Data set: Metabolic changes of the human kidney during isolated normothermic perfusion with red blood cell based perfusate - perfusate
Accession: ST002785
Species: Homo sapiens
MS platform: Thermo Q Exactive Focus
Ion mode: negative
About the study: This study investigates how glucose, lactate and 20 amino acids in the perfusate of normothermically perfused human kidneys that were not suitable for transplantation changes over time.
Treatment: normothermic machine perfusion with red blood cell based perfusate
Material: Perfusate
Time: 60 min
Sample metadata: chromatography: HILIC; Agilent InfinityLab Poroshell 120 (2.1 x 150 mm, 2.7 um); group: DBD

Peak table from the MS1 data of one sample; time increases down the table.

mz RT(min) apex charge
78.959 15.60 1.2e5 -
175.007 15.60 3.8e4 -
96.977 15.61 8.0e4 -
136.991 15.65 6.2e4 -
76.970 15.67 7.6e4 -
125.900 15.67 3.1e4 -
175.019 15.73 1.8e5 -
174.892 15.73 1.1e5 -
179.056 15.73 3.1e4 -
150.002 15.77 3.0e4 -
125.900 15.77 3.8e4 -
96.977 15.78 8.6e4 -
78.958 15.79 1.8e5 -
175.017 15.79 1.7e5 -
174.899 15.79 4.9e4 -
228.009 15.80 3.2e4 -
78.958 15.81 1.8e5 -
136.991 15.82 5.5e4 -
175.017 15.83 1.4e5 -
196.903 15.85 6.1e4 -
76.970 15.87 5.5e4 -
125.900 15.88 3.2e4 -
272.882 15.89 4.4e4 -
175.006 15.89 3.4e4 -
78.958 15.91 1.8e5 -
130.060 15.94 3.0e4 -
131.082 15.96 1.7e5 -
156.895 15.97 3.2e4 -
174.895 15.98 1.7e5 -
130.060 15.98 3.2e4 -
92.034 15.99 2.4e5 -
78.958 16.00 1.7e5 -
183.130 16.00 1.6e5 -
78.958 16.01 1.6e5 -
76.970 16.01 5.8e4 -
173.104 16.03 1.9e5 -
125.900 16.03 3.7e4 -
175.016 16.04 1.3e5 -
140.120 16.04 5.6e4 -
130.060 16.04 3.0e4 -
95.980 16.06 1.5e5 -
185.140 16.06 7.3e4 -
174.899 16.07 4.8e4 -
119.070 16.10 5.8e4 -
125.900 16.10 3.5e4 -
78.958 16.11 1.5e5 -
174.907 16.11 3.2e4 -
175.006 16.13 3.1e4 -
78.958 16.14 1.7e5 -
76.970 16.14 6.1e4 -
445.033 16.17 3.4e4 -
76.970 16.17 5.8e4 -
175.017 16.18 1.5e5 -
130.060 16.18 3.0e4 -
115.007 16.19 1.9e5 -
218.852 16.19 3.0e4 -
78.958 16.22 1.7e5 -
175.007 16.22 3.3e4 -
175.021 16.22 5.1e4 -
174.893 16.25 1.6e5 -
174.896 16.27 1.3e5 -
146.101 16.31 6.8e4 -
156.895 16.31 3.4e4 -
78.958 16.32 1.6e5 -
76.970 16.33 6.3e4 -
119.070 16.33 5.1e4 -
115.007 16.34 2.0e5 -
92.034 16.37 2.7e5 -
78.958 16.38 1.7e5 -
118.999 16.40 5.5e4 -
125.900 16.40 3.1e4 -
174.899 16.41 4.4e4 -
131.071 16.41 6.4e4 -
78.958 16.44 1.6e5 -
76.970 16.44 6.5e4 -
130.060 16.44 3.6e4 -
174.895 16.45 1.6e5 -
119.001 16.45 5.3e4 -
115.007 16.46 1.8e5 -
256.871 16.46 9.1e4 -
214.859 16.46 5.4e4 -
174.907 16.46 3.1e4 -
78.958 16.47 1.7e5 -
105.019 16.48 1.5e5 -
174.899 16.49 4.3e4 -
125.900 16.49 3.1e4 -
180.900 16.50 1.4e5 -
175.016 16.50 1.3e5 -
78.958 16.52 1.7e5 -
125.900 16.55 2.9e4 -
387.997 16.56 4.0e4 -
175.018 16.57 1.5e5 -
119.069 16.58 5.7e4 -
174.893 16.62 1.3e5 -
115.007 16.64 1.8e5 -
78.958 16.65 1.6e5 -
76.970 16.65 6.2e4 -
125.900 16.65 3.4e4 -
85.029 16.67 5.8e4 -
78.959 16.67 1.3e5 -
78.958 16.70 1.6e5 -
101.024 16.70 1.3e5 -
119.070 16.71 5.4e4 -
115.007 16.72 1.9e5 -
174.899 16.73 4.5e4 -
174.893 16.75 1.3e5 -
130.060 16.75 3.8e4 -
76.970 16.78 6.4e4 -
173.072 16.78 6.0e4 -
103.040 16.79 1.4e5 -
90.028 16.79 4.8e4 -
175.019 16.80 1.5e5 -
76.970 16.82 6.9e4 -
174.893 16.83 1.3e5 -
78.958 16.85 1.6e5 -
175.017 16.85 1.4e5 -
174.907 16.86 3.4e4 -
125.900 16.86 3.1e4 -
236.971 16.87 3.5e4 -
111.009 16.89 6.7e4 -
78.959 16.90 1.6e5 -
125.900 16.91 3.5e4 -
228.008 16.92 3.9e4 -
76.970 16.94 6.1e4 -
119.070 16.94 5.4e4 -
78.958 17.00 1.5e5 -
130.060 17.00 3.7e4 -
175.017 17.01 1.3e5 -
174.895 17.04 1.4e5 -
125.900 17.04 3.3e4 -
276.879 17.04 1.2e5 -
78.958 17.07 1.6e5 -
434.832 17.08 3.0e4 -
174.893 17.12 1.3e5 -
175.019 17.13 1.4e5 -
119.070 17.13 4.6e4 -
76.970 17.14 6.5e4 -
78.958 17.15 1.5e5 -
174.895 17.17 1.5e5 -
119.070 17.17 4.4e4 -
125.900 17.19 3.2e4 -
78.958 17.19 1.5e5 -
76.970 17.19 6.7e4 -
118.999 17.22 5.2e4 -
175.005 17.22 3.0e4 -
452.843 17.24 3.0e4 -
228.009 17.25 3.5e4 -
78.958 17.26 1.6e5 -
175.020 17.30 1.2e5 -
119.070 17.30 4.7e4 -
125.900 17.30 3.2e4 -
78.958 17.31 1.6e5 -
174.893 17.31 1.2e5 -
76.970 17.31 6.2e4 -
169.086 17.32 3.0e4 -
175.020 17.34 1.1e5 -
76.970 17.36 6.2e4 -
175.017 17.42 1.3e5 -
174.893 17.42 9.8e4 -
119.069 17.42 5.4e4 -
115.007 17.42 1.7e5 1
76.970 17.42 7.3e4 -
125.900 17.43 3.3e4 -
78.958 17.44 1.4e5 -
140.986 17.44 1.0e5 -
162.982 17.45 8.5e4 -
135.045 17.48 4.4e4 -
78.959 17.53 9.7e4 -
130.060 17.53 3.1e4 -
175.019 17.55 1.4e5 -
125.900 17.55 3.4e4 -
115.007 17.56 1.9e5 -
78.958 17.57 1.5e5 -
174.892 17.57 9.8e4 -
118.999 17.57 4.4e4 -
174.895 17.58 1.4e5 -
360.958 17.58 7.9e4 -
111.009 17.58 6.9e4 -
143.071 17.59 8.8e4 -
78.959 17.63 1.3e5 -
175.020 17.63 1.1e5 -
119.070 17.63 5.1e4 -
130.060 17.63 3.3e4 -
171.102 17.64 1.5e5 -
276.887 17.66 7.4e4 -
119.001 17.66 5.1e4 -
305.875 17.66 3.5e4 -
125.900 17.66 3.3e4 -
78.958 17.68 1.4e5 -
119.000 17.69 5.6e4 -
138.019 17.69 6.5e4 -
130.060 17.70 3.0e4 -
76.970 17.71 5.9e4 -
125.900 17.71 3.1e4 -
119.069 17.71 5.5e4 -
174.907 17.74 3.0e4 -
175.021 17.75 6.0e4 -
78.958 17.76 8.3e4 -
174.893 17.77 1.3e5 -
76.970 17.78 6.6e4 -
